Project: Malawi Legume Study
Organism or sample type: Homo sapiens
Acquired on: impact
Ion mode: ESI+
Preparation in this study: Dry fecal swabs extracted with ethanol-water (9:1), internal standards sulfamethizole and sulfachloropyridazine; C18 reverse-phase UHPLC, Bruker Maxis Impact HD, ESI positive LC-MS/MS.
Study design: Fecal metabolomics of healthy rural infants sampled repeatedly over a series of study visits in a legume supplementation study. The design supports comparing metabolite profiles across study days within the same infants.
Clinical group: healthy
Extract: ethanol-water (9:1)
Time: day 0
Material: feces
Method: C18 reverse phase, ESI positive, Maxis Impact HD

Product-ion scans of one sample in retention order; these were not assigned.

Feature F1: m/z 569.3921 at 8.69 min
strong (>30%): 105.0041 117.0916 157.1080 184.8893 200.9512 233.0269 248.1738 273.1873 282.2870 305.8721 310.3132 344.8990 526.4063 566.5635

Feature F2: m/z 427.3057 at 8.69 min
strong (>30%): 90.9775 427.3063
medium (5-30%): 125.0986 129.8600 140.9630 187.8875 195.1353 239.2309 239.2850 262.9921 280.0901 282.8242 357.8008 425.3351

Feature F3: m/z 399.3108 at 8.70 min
strong (>30%): 399.3083
medium (5-30%): 90.9777 124.0839 160.0462 184.8870 190.8985 201.1738 233.0435 282.8188 300.8247 302.8216 378.0108 397.2874 397.3719

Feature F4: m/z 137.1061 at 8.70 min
strong (>30%): 137.1075
medium (5-30%): 95.0245

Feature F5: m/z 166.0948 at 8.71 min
strong (>30%): 124.0880 166.0981
medium (5-30%): 107.0590 125.0712
weak (<5%): 84.0444 110.0965 123.0943 124.0542 125.0407 126.0957 147.1190 148.0824 149.0826 150.0607

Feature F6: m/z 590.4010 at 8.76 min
strong (>30%): 587.5499 588.5562 590.4022
medium (5-30%): 81.0311 90.9776 117.0931 184.8923 186.1227 200.9671 215.1425 244.1628 273.1901 588.3822 588.8813

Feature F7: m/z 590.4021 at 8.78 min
strong (>30%): 587.5475 588.5522 590.4041
medium (5-30%): 81.0314 117.0914 175.1318 186.1255 215.1453 233.1772 588.9016
weak (<5%): 273.1857 313.1879 576.5613 588.3943

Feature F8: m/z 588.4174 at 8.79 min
strong (>30%): 81.0365 117.0917 175.1464 184.8905 186.1277 200.0781 215.1404 244.1632 247.8333 291.2168 313.1956 525.8593 563.3817 584.1333

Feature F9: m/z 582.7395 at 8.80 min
strong (>30%): 87.0454 99.0836 117.0903 140.9762 166.9350 175.1329 184.8891 186.1244 195.9734 229.1277 233.1838 291.2113 429.2818 465.3333

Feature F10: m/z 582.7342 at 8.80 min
strong (>30%): 81.0316 99.0811 117.0913 175.1320 176.1335 186.1271 200.1190 215.1437 226.9552 229.1438 233.1792 291.2130 331.2324 467.9357

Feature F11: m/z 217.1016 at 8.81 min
strong (>30%): 80.9501 90.9692 117.9465 120.0735 177.1254 183.1008 189.0722 200.1267
medium (5-30%): 82.9443 135.0780 151.9406 154.1864 174.1005 198.1029

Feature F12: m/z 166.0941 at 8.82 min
strong (>30%): 124.0869
medium (5-30%): 107.0605 149.0704
weak (<5%): 83.0621 85.0390 120.0649 122.0713 125.0661 125.0794 137.1112 148.0942 150.0680 156.0324 164.1363

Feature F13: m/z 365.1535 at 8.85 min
strong (>30%): 90.9778 158.9631 226.9541 252.8789
medium (5-30%): 107.0587 160.9688 185.8908 233.0950 237.1014 243.1110 244.8504 310.0624 363.2279 363.2895

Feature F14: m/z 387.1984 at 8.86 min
strong (>30%): 341.1960 387.1976
medium (5-30%): 80.9469 104.0132 184.8866 193.1217 202.8869 252.8735 255.1249 304.8238 319.1577 320.8771 385.2471 385.3012

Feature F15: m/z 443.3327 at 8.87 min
strong (>30%): 443.3349
medium (5-30%): 107.9506 107.9682 168.9574 184.8908 226.9598 237.1044 242.8448 248.9261 260.8882 366.2132 377.1552 381.1908 441.3263

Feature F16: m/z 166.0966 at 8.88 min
strong (>30%): 124.0877 166.0991
medium (5-30%): 125.0850 148.0891
weak (<5%): 80.9470 81.0418 84.0447 84.0649 85.0417 107.0618 108.0039 113.9329 120.0674 147.0893

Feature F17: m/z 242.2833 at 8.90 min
strong (>30%): 242.2859
medium (5-30%): 123.0830 160.0891 173.9910 184.0825 184.8823 185.1469 200.9317 236.9891

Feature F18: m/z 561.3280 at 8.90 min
strong (>30%): 282.2801 310.3123
medium (5-30%): 158.9659 184.8882 226.9521 281.2951 299.3077 309.3253 311.3151 327.3373 559.3795 559.5164 561.3295
weak (<5%): 283.2791

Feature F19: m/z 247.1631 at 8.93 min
strong (>30%): 124.0867
medium (5-30%): 105.0390 125.0881 148.0862 165.1194 189.1141 204.0962 206.1408 207.1423 231.1255 247.1635
weak (<5%): 148.1110 164.1125 230.1404

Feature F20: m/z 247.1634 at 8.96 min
strong (>30%): 124.0873
medium (5-30%): 107.9377 148.0870 149.0864 165.1145 189.1192 247.1639
weak (<5%): 80.9518 120.0828 124.0375 133.9593 135.9710 174.0584 230.1413

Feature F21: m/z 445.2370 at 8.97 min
strong (>30%): 443.3334 445.2413
medium (5-30%): 133.0866 172.0787 195.1001 195.9740 311.1518 331.9513 336.9999 341.1996 379.8555 389.1830 399.2456 443.4502

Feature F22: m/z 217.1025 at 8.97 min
strong (>30%): 217.1051
medium (5-30%): 80.9484 90.9769 94.0646 151.9987
weak (<5%): 82.9442 138.0925 174.1052 175.0835

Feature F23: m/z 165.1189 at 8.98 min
strong (>30%): 124.0866
medium (5-30%): 107.0605 125.0691 125.0850 148.0873
weak (<5%): 82.0284 83.0601 84.0483 123.0933 137.0695 147.0949 149.0789 150.0708 161.9754

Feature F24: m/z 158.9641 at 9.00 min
strong (>30%): 90.9779
medium (5-30%): 82.0745 90.9460 116.9666 128.0402

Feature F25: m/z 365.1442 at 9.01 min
strong (>30%): 158.9643 184.8910 226.9499 252.8710
medium (5-30%): 90.9742 110.1019 163.0044 172.9749 176.9787 197.0760 227.0246 233.9529 316.9529 363.1467

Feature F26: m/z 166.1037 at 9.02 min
strong (>30%): 124.0867
medium (5-30%): 107.0667 125.0741 125.0896
weak (<5%): 83.0604 84.0463 85.0390 106.1309 108.0097 109.0751 111.0656 148.0857 149.0885 151.0143

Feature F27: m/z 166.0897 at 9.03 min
strong (>30%): 124.0870
medium (5-30%): 107.0638 125.0792 148.0868
weak (<5%): 81.0422 84.0443 85.0383 91.0465 107.0874 120.0436 122.0621 123.0936 127.0470 149.0947

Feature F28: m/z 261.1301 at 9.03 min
strong (>30%): 261.1315
medium (5-30%): 90.9753 126.0283 134.0725 145.1008 147.1196 161.0689 169.0861 192.9084 217.1263 218.0770 233.8974

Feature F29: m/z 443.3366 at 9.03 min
strong (>30%): 443.3338
medium (5-30%): 133.0863 184.8936 195.9734 206.8940 233.0033 237.1167 338.1597 341.1982 374.9889 399.2330 425.0468 441.2156 441.2911

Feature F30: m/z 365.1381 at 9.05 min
strong (>30%): 226.9542 365.1369
medium (5-30%): 90.9773 117.0371 122.9796 126.0327 133.1020 158.9620 185.8883 192.0550 197.0956 250.9514 307.2117 345.3210

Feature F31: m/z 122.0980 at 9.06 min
strong (>30%): 122.0986
medium (5-30%): 77.0210

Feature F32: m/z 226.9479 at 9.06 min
strong (>30%): 90.9767 158.9653
medium (5-30%): 176.9733 187.0948
weak (<5%): 139.9840 140.9569 201.1368

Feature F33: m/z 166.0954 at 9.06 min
strong (>30%): 124.0873 166.0992
medium (5-30%): 125.0771 148.0876
weak (<5%): 83.0613 91.1128 96.8653 107.0617 112.0587 124.0352 137.0577 137.0903 149.0831 150.0636

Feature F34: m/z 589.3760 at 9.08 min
strong (>30%): 587.5499
medium (5-30%): 589.3772
weak (<5%): 87.0457 168.0417 184.8918 226.9529 235.9614 284.8198 320.8624 353.8007 368.9532 439.2467 519.1957 587.4283

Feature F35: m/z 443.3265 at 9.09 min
strong (>30%): 137.0770 184.8924 283.1552 399.2301 441.2153
medium (5-30%): 123.0402 189.0222 195.9769 197.0368 217.0706 330.0180 375.0534 375.2781 399.9243

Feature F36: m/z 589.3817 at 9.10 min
strong (>30%): 587.5484
medium (5-30%): 87.9776 184.8868 586.4057 589.3839
weak (<5%): 99.0827 185.0939 191.0168 345.7360 346.8067 394.9589 494.9017 585.8737 587.3907

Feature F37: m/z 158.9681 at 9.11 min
strong (>30%): 90.9767
medium (5-30%): 77.0388 91.9807 99.0933
weak (<5%): 129.0709 158.9682

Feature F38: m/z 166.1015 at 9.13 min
strong (>30%): 124.0863 166.0983
medium (5-30%): 125.0718 148.0873
weak (<5%): 83.0623 84.0445 108.0017 108.0823 121.0748 126.0848 140.0889 147.0901 148.0643 149.0899

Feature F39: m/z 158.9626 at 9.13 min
strong (>30%): 90.9766
medium (5-30%): 98.0731 132.0857
weak (<5%): 135.9705

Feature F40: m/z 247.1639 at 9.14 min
strong (>30%): 124.0875
medium (5-30%): 148.0901 165.1113 205.1178 206.1382
weak (<5%): 107.9667 124.0426 125.0868 140.0673 161.1188 164.1062 189.0621 189.1137 222.9883

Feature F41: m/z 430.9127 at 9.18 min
strong (>30%): 226.9501
medium (5-30%): 87.9755 148.0090 158.9623 159.9704 195.1025 247.1537 252.8692 293.0574 293.1143 302.8148 428.3026 429.2818 429.3349

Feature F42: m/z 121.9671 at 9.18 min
strong (>30%): 121.9657
medium (5-30%): 80.9417

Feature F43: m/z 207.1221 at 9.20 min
strong (>30%): 165.1159 207.1256
medium (5-30%): 107.0636 124.0843 140.0696 148.0885 150.0659 150.1094 164.1212 166.0478 166.0960 166.1102 167.1227 205.0495

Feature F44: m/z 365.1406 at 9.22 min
strong (>30%): 226.9511 365.1353
medium (5-30%): 90.9772 123.0406 158.9663 184.8909 185.9073 195.1244 199.1187 201.1005 305.1290 307.1623 363.1257 363.1775

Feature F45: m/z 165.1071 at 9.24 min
strong (>30%): 124.0870
medium (5-30%): 83.0616 125.0807 148.0837 149.0735
weak (<5%): 120.0863 123.9547 135.8854 136.0854 137.0857

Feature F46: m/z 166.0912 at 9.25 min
strong (>30%): 124.0880
medium (5-30%): 107.0642 125.0740 148.0848
weak (<5%): 84.0247 84.0447 108.0421 108.0623 123.0901 126.0880 147.0917 149.0822 150.0756

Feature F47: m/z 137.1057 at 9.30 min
strong (>30%): 137.1062
medium (5-30%): 94.0645 96.0676 120.0821 121.0624 122.0859

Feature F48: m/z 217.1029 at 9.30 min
strong (>30%): 217.1056
medium (5-30%): 80.9483 90.9771
weak (<5%): 82.9449 104.0062 148.9322 158.9629 160.1006 163.1218 174.0018 214.8550

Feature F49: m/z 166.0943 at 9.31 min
strong (>30%): 124.0868 166.0981
medium (5-30%): 107.0595 125.0822 148.0876
weak (<5%): 80.9520 83.0600 84.0431 96.0827 109.0398 122.0502 123.0929 149.0612 152.0090

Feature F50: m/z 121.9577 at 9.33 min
strong (>30%): 82.0624 108.8740

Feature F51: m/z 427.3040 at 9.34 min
strong (>30%): 427.3037
medium (5-30%): 90.9766 155.9683 181.0878 184.8914 189.0442 226.9548 367.1941 425.1689 425.2199
weak (<5%): 95.0831 190.8945 363.0063 376.2675

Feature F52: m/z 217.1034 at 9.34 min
strong (>30%): 217.1064
medium (5-30%): 80.9488 90.9760
weak (<5%): 158.9651 159.0927

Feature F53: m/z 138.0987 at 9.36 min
strong (>30%): 138.1023
medium (5-30%): 98.0978 110.0789 121.0773 122.0502 122.0703
weak (<5%): 80.0503 114.0933

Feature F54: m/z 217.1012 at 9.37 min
strong (>30%): 80.9484 177.0834
medium (5-30%): 103.0150 131.0812 136.0612 145.0758 160.0722 171.1008 188.0827 202.1023

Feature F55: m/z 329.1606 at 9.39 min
strong (>30%): 90.9765 329.1583
medium (5-30%): 83.0570 111.0446 123.0379 123.0809 124.0889 128.9531 158.9646 207.1264 223.0959 228.1570 284.8276 327.1560

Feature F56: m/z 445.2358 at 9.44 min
strong (>30%): 443.3391 445.2371
medium (5-30%): 149.0603 163.0007 195.9804 226.9558 264.9686 313.1585 341.1920 399.2153 399.2452 400.2501 443.1866 443.2241

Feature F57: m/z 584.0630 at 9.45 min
strong (>30%): 216.9280 226.9508 235.9676 399.9294 581.3310 582.3682 584.0663
medium (5-30%): 107.9682 206.1327 241.8062 285.2348 331.9418 565.8981 582.2787

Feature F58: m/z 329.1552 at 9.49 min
strong (>30%): 329.1578
medium (5-30%): 90.9764 148.0096 155.9645 162.9114 166.1008 237.1092 248.9902 255.1195 259.0142 284.1547 327.1463 327.1874 327.2185

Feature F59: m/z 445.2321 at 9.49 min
strong (>30%): 443.3341 445.2355
medium (5-30%): 90.9766 226.9424 239.1172 240.2794 313.1749 333.1045 341.1922 361.2045 385.6851 443.2319 443.2716 443.2895

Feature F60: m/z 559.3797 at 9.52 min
strong (>30%): 559.3812
medium (5-30%): 87.0428 127.1116 158.9647 182.0872 203.1300 226.9534 463.1568 515.3154 516.3235 556.3546 556.4342 557.2408 557.3767

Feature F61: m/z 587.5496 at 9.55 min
strong (>30%): 587.5488
medium (5-30%): 148.0122 195.0733 195.9684 368.9502 428.9137 584.3933 585.0648 585.5305
weak (<5%): 147.0126 263.9594 285.7961 293.0372 518.0700

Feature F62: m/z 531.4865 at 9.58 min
strong (>30%): 531.4874
medium (5-30%): 90.9772 217.9488 226.9518 263.9543 294.9341
weak (<5%): 80.9490 158.9647 195.9707 216.9262 252.8775 320.8734 436.9466 528.2702

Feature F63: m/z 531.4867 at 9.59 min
strong (>30%): 531.4860
medium (5-30%): 90.9768 226.9518
weak (<5%): 80.9467 111.1156 158.9626 263.9699 282.2227 295.9009 303.0029 348.0129 436.9302 529.3137 529.4265

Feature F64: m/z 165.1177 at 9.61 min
strong (>30%): 124.0880 165.1140
medium (5-30%): 83.0612 107.0615 108.8624 125.0828 148.0884
weak (<5%): 81.0407 122.0967 125.0622 137.0938 146.0602 149.0892 151.1048

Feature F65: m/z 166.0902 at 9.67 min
strong (>30%): 124.0868
medium (5-30%): 84.0461 103.8827 125.0836 148.0903
weak (<5%): 81.0345 107.0612 108.9974 121.0781 123.0918 124.9631 147.0954 149.0825

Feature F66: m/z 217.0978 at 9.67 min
strong (>30%): 80.9473 90.9777 148.9388 158.9704
medium (5-30%): 82.9461 148.0069 159.0939 173.0593 173.1003 202.1010

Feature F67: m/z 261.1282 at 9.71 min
strong (>30%): 261.1312
medium (5-30%): 126.0284 128.0601 150.1028 176.0693 189.0941 192.0395 217.1402 222.8430
weak (<5%): 87.9763 124.0861 200.1175 215.1465 226.9972

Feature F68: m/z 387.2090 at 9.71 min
strong (>30%): 385.2619 387.2038
medium (5-30%): 82.9456 90.9752 122.0604 135.0828 137.0548 148.0142 148.0850 148.9357 169.0351 184.8888 252.8790 341.1964

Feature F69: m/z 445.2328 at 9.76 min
strong (>30%): 443.3300
medium (5-30%): 133.0911 147.0105 148.0393 153.0632 179.0569 183.0917 195.9744 237.0051 331.9566 341.1858 399.2318 406.6552 443.2420

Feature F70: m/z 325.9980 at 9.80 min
strong (>30%): 90.9777 158.9642
medium (5-30%): 155.9644 170.0498 171.9974 172.9879 173.9919 190.9007 191.0156 235.1364 265.1449 267.1547 324.1495
weak (<5%): 185.8913

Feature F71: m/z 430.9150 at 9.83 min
strong (>30%): 226.9536 429.2830
medium (5-30%): 90.9767 100.1115 102.0698 158.9647 187.1445 190.9079 207.0935 231.0792 243.9418 254.1159 311.1522 428.3105

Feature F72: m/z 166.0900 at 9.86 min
strong (>30%): 124.0870
medium (5-30%): 84.0452 125.0706 125.0895
weak (<5%): 81.0451 82.0676 83.0612 89.0634 108.0040 123.0987 124.0630 125.1090 148.0846 149.0815

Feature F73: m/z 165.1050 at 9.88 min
strong (>30%): 124.0864
medium (5-30%): 84.0466 107.0616 123.0752 123.0940 125.0894 148.0878
weak (<5%): 81.0697 83.0583 85.0383 124.0574 149.0936

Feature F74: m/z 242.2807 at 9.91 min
strong (>30%): 242.2833
medium (5-30%): 87.9770 90.9757 96.0714 107.9583 147.0134 173.1207 173.9953 174.0988 195.9714 226.1086
weak (<5%): 172.9688 183.1758

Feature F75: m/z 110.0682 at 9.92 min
strong (>30%): 96.0676 97.0096

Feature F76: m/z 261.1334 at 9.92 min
strong (>30%): 261.1359
medium (5-30%): 90.9774 118.9643 123.0459 126.0263 137.1103 158.9610 169.0861 215.0571 216.0021 219.1387 220.1677 245.1637 259.1840

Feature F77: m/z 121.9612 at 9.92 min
strong (>30%): 82.0650 83.0609 88.9557 106.0639

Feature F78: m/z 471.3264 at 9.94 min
strong (>30%): 471.3266
medium (5-30%): 133.0000 181.1247 190.0141 200.9520 211.0930 233.0323 253.1073 258.9821 271.0319 293.8759 295.8891 339.1391 412.3096

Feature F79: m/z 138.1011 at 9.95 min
strong (>30%): 138.1042
medium (5-30%): 84.0400 96.0364 111.0740 122.0647

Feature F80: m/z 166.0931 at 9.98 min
strong (>30%): 124.0874
medium (5-30%): 125.0876 148.0863
weak (<5%): 85.0403 107.0533 121.0559 123.0772 123.0915 131.0623 147.0969

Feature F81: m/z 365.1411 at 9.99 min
strong (>30%): 90.9756 158.9640 365.1368
medium (5-30%): 146.1011 191.0107 193.0272 205.0507 226.9553 227.9500 295.1263 296.9898 297.0798 363.1418 363.1785

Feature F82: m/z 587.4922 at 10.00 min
strong (>30%): 101.0700 158.9642 181.0827 312.6902 331.9333 368.9542 494.8995 584.5875 587.4952
medium (5-30%): 235.9622 344.0685 448.9755 496.8929 543.3572

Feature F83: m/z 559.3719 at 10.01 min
strong (>30%): 559.3802
medium (5-30%): 87.0449 147.1112 158.9703 192.0482 226.9527 238.9772 280.0730 401.2079 468.2744 515.3106 556.4777 557.3306 557.4980

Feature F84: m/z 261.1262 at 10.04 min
strong (>30%): 93.0749 107.0642 107.9675 119.0302 126.0297 147.0810 158.9653 174.0998 177.1993 215.9969 217.0443 217.0900 222.1582 245.1516

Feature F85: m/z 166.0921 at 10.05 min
strong (>30%): 124.0873
medium (5-30%): 84.0445 125.0750 148.0903
weak (<5%): 80.9544 109.0087 112.9350 123.0609 123.9598 124.0445 125.0532 126.0181 149.0908 150.0630

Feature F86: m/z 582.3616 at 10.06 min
strong (>30%): 582.3698
medium (5-30%): 87.0442 235.9622 244.1724 258.1580 263.9598 331.9379 337.1012 399.9008 399.9387 579.3235 579.4781 579.8831 580.3980

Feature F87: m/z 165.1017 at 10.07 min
strong (>30%): 124.0876
medium (5-30%): 125.0799 148.0892
weak (<5%): 82.0679 84.0447 107.0610 123.0919 124.0339

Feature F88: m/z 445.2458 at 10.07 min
strong (>30%): 443.3362 445.2402
medium (5-30%): 78.0850 133.0817 147.0143 175.9557 181.1113 226.9481 331.9461 389.1657 399.2406 400.2382 441.4185 443.2833

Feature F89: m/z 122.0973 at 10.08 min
strong (>30%): 122.0948
medium (5-30%): 83.0595 94.0399 101.9334 103.9523

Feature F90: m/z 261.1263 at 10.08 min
strong (>30%): 90.9762 110.1031 126.0292
medium (5-30%): 87.9689 127.0282 158.9641 172.0892 175.1297 219.0854

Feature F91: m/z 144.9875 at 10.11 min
strong (>30%): 121.9669
medium (5-30%): 123.9667 131.9606
weak (<5%): 85.0405 104.0430 121.9356 122.9679 124.0428
